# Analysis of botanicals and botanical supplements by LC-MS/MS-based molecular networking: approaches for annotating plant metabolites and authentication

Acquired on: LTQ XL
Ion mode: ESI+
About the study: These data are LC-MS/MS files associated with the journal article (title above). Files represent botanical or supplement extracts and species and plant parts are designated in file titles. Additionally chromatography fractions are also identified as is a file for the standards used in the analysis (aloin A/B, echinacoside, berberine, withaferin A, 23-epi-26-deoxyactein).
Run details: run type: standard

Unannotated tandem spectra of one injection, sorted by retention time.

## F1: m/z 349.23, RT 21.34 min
169.03 / 10%
219.30 / 10%
235.13 / 34%
247.07 / 16%
249.28 / 8%
261.16 / 13%
265.19 / 10%
275.19 / 13%
287.16 / 15%
288.28 / 10%
289.10 / 39%
291.22 / 85%
303.21 / 31%
313.21 / 10%
317.16 / 11%
330.33 / 11%
331.32 / 100%
349.31 / 70%

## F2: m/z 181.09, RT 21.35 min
81.09 / 4%
106.93 / 4%
110.89 / 7%
121.06 / 20%
123.01 / 100%
124.80 / 6%
128.40 / 2%
135.10 / 23%
136.96 / 14%
138.09 / 7%
138.98 / 34%
139.84 / 4%
153.03 / 9%
163.09 / 68%
165.90 / 2%
169.43 / 2%
180.97 / 3%

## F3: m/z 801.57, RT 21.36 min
377.27 / 9%
378.12 / 3%
421.33 / 12%
422.73 / 2%
435.21 / 2%
463.36 / 3%
465.21 / 13%
466.22 / 4%
479.41 / 3%
509.34 / 9%
510.48 / 3%
553.40 / 5%
583.64 / 2%
689.46 / 10%
690.57 / 6%
729.53 / 7%
783.53 / 4%
801.60 / 100%

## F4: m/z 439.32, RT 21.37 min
193.12 / 31%
209.19 / 54%
235.18 / 26%
236.97 / 31%
249.18 / 25%
253.10 / 27%
265.02 / 35%
277.28 / 43%
281.12 / 26%
309.19 / 80%
321.19 / 26%
351.09 / 76%
365.25 / 23%
379.26 / 100%
381.24 / 60%
403.43 / 25%
420.68 / 40%
421.50 / 85%

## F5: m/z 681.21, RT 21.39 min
349.77 / 59%
393.13 / 59%
421.41 / 38%
435.41 / 41%
479.45 / 69%
493.33 / 45%
550.35 / 41%
551.29 / 74%
568.99 / 41%
579.38 / 40%
593.62 / 65%
605.21 / 53%
610.38 / 46%
620.66 / 98%
621.54 / 88%
623.29 / 100%
628.03 / 65%
664.47 / 48%

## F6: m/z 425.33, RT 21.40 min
179.10 / 24%
193.10 / 25%
209.08 / 25%
215.11 / 41%
235.29 / 37%
237.11 / 69%
251.16 / 32%
253.17 / 37%
293.22 / 56%
295.14 / 82%
323.38 / 29%
337.11 / 42%
351.28 / 75%
365.20 / 49%
367.25 / 48%
379.19 / 33%
406.34 / 36%
407.35 / 100%

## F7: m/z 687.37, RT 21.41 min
293.30 / 13%
295.16 / 12%
325.27 / 12%
353.14 / 12%
371.18 / 18%
412.58 / 12%
449.46 / 22%
463.40 / 34%
555.36 / 12%
557.38 / 40%
627.42 / 30%
629.44 / 13%
642.61 / 12%
643.46 / 21%
668.54 / 26%
669.53 / 29%
677.73 / 22%
687.29 / 100%

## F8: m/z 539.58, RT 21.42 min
235.23 / 12%
237.15 / 14%
293.16 / 10%
295.24 / 17%
309.19 / 13%
335.30 / 10%
337.37 / 9%
351.24 / 9%
367.36 / 11%
409.22 / 24%
451.37 / 10%
465.29 / 13%
479.28 / 34%
481.44 / 14%
493.02 / 28%
503.38 / 18%
521.16 / 100%
522.15 / 11%

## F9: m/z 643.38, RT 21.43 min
267.09 / 16%
307.03 / 14%
311.19 / 15%
325.21 / 20%
335.49 / 15%
419.29 / 100%
511.36 / 18%
513.27 / 15%
553.65 / 25%
555.46 / 36%
556.63 / 20%
571.50 / 15%
583.54 / 15%
585.45 / 19%
615.73 / 14%
624.41 / 25%
625.42 / 54%
643.42 / 97%

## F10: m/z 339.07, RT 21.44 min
122.91 / 16%
137.04 / 20%
149.02 / 16%
206.89 / 16%
209.02 / 94%
221.19 / 17%
251.13 / 20%
265.11 / 28%
277.40 / 22%
278.24 / 17%
279.10 / 55%
281.34 / 23%
293.25 / 21%
303.22 / 63%
304.39 / 19%
307.32 / 18%
320.19 / 40%
321.32 / 100%

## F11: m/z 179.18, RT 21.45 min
80.84 / 3%
94.86 / 5%
106.93 / 7%
109.01 / 8%
119.02 / 10%
120.98 / 19%
122.95 / 10%
133.01 / 8%
136.97 / 100%
137.89 / 8%
151.00 / 20%
155.83 / 6%
161.07 / 58%
179.09 / 4%

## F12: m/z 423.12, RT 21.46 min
223.04 / 40%
235.08 / 16%
237.08 / 15%
250.99 / 17%
277.22 / 48%
293.17 / 22%
309.34 / 22%
335.25 / 26%
349.33 / 19%
361.39 / 17%
362.19 / 24%
363.22 / 65%
364.44 / 27%
365.41 / 40%
369.19 / 100%
377.38 / 15%
404.31 / 44%
405.39 / 69%
